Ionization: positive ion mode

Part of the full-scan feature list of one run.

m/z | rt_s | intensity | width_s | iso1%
593.157 | 279 | 1.9e2 | 3 | 27
609.163 | 280 | 2.2e2 | 3 | -
757.209 | 280 | 1.3e2 | 3 | -
468.245 | 280 | 8.2e1 | 3 | -
165.058 | 280 | 7.5e1 | 3 | -
147.047 | 281 | 3.3e2 | 3 | 16
577.167 | 281 | 1.2e2 | 6 | -
447.130 | 282 | 1.9e3 | 4 | 26
429.125 | 282 | 2.1e2 | 3 | 26
463.131 | 283 | 4.9e2 | 4 | 24
449.113 | 284 | 1.1e3 | 3 | -
450.124 | 284 | 2.6e2 | 3 | -
669.173 | 284 | 1.1e3 | 3 | 31
655.198 | 285 | 1.0e2 | 3 | 33
639.163 | 285 | 2.3e2 | 4 | -
479.127 | 286 | 2.2e2 | 4 | 29
521.101 | 286 | 1.7e2 | 4 | 34
141.965 | 287 | 7.4e1 | 33 | -
141.963 | 288 | 6.4e1 | 5 | -
375.012 | 290 | 6.5e1 | 3 | -
147.048 | 290 | 1.5e2 | 3 | -
801.231 | 291 | 4.2e3 | 3 | 36
459.137 | 291 | 6.0e1 | 3 | -
741.211 | 291 | 4.1e3 | 4 | 35
477.144 | 291 | 9.9e2 | 3 | 27
493.143 | 292 | 4.4e2 | 4 | -
331.088 | 292 | 3.9e2 | 4 | -
177.062 | 292 | 6.6e1 | 4 | -
771.210 | 292 | 1.0e4 | 4 | -
772.223 | 292 | 3.1e3 | 4 | 28
824.136 | 292 | 8.8e1 | 2 | -
565.163 | 293 | 6.9e1 | 5 | 32
825.134 | 293 | 8.6e1 | 4 | -
385.135 | 294 | 6.6e1 | 4 | -
655.193 | 294 | 4.2e2 | 3 | 33
347.085 | 294 | 1.1e2 | 3 | -
509.135 | 295 | 6.8e1 | 3 | -
567.174 | 297 | 1.2e2 | 5 | -
579.175 | 298 | 1.2e2 | 4 | -
182.196 | 299 | 8.8e1 | 3 | -
700.199 | 299 | 7.1e1 | 4 | -
141.963 | 301 | 8.3e1 | 10 | -
639.199 | 302 | 6.7e2 | 3 | 34
609.192 | 303 | 2.2e2 | 3 | 33
347.085 | 305 | 1.0e2 | 4 | 24
577.160 | 305 | 1.7e3 | 4 | 29
307.111 | 306 | 9.0e1 | 4 | -
625.184 | 306 | 6.9e2 | 4 | 29
447.189 | 306 | 1.1e2 | 2 | -
442.238 | 306 | 9.1e1 | 3 | -
741.210 | 307 | 4.3e2 | 3 | 45
569.192 | 307 | 1.3e2 | 4 | -
787.218 | 308 | 1.4e2 | 4 | -
596.179 | 308 | 8.9e1 | 5 | -
801.234 | 309 | 9.9e1 | 3 | 42
771.221 | 310 | 3.8e2 | 5 | 46
639.202 | 310 | 1.3e2 | 5 | -
433.123 | 312 | 1.7e2 | 3 | 27
875.230 | 314 | 1.7e2 | 4 | -
1038.182 | 317 | 1.2e2 | 5 | 78
588.088 | 317 | 6.9e1 | 5 | -
493.121 | 317 | 4.5e3 | 2 | -
985.271 | 317 | 2.1e3 | 3 | 47
494.138 | 318 | 1.7e3 | 4 | -
495.149 | 318 | 4.2e2 | 5 | 20
492.133 | 318 | 1.4e2 | 4 | -
988.267 | 318 | 9.0e1 | 4 | -
495.153 | 318 | 3.8e2 | 4 | 22
331.091 | 318 | 9.1e1 | 5 | -
955.265 | 319 | 1.8e2 | 4 | -
463.129 | 319 | 9.1e2 | 4 | 26
956.251 | 319 | 8.8e1 | 4 | -
191.149 | 320 | 6.4e1 | 4 | -
141.964 | 327 | 8.7e1 | 59 | -
719.233 | 327 | 7.6e1 | 6 | -
659.205 | 327 | 1.8e2 | 4 | -
491.127 | 327 | 6.1e1 | 2 | -
831.241 | 330 | 4.5e2 | 4 | 45
493.142 | 330 | 4.8e2 | 4 | 28
689.215 | 331 | 5.9e2 | 4 | 40
771.226 | 331 | 1.1e2 | 6 | 63
745.219 | 331 | 8.0e1 | 3 | -
715.214 | 333 | 6.3e1 | 4 | -
801.232 | 333 | 2.8e2 | 4 | 42
660.208 | 337 | 1.3e2 | 3 | 23
468.245 | 337 | 6.1e1 | 3 | 30
567.182 | 341 | 8.7e1 | 5 | -
689.215 | 342 | 7.7e2 | 4 | 33
158.967 | 345 | 7.2e1 | 44 | -
285.177 | 345 | 7.0e1 | 4 | -
411.046 | 346 | 4.4e2 | 4 | -
579.143 | 347 | 6.7e1 | 5 | -
329.991 | 353 | 7.2e1 | 4 | -
139.044 | 354 | 7.2e1 | 4 | -
237.964 | 354 | 5.9e1 | 3 | -
1704.869 | 356 | 8.1e1 | 4 | -
699.201 | 362 | 2.0e2 | 4 | -
659.205 | 364 | 9.7e1 | 3 | -
158.967 | 367 | 7.1e1 | 20 | -
158.968 | 392 | 8.1e1 | 18 | -
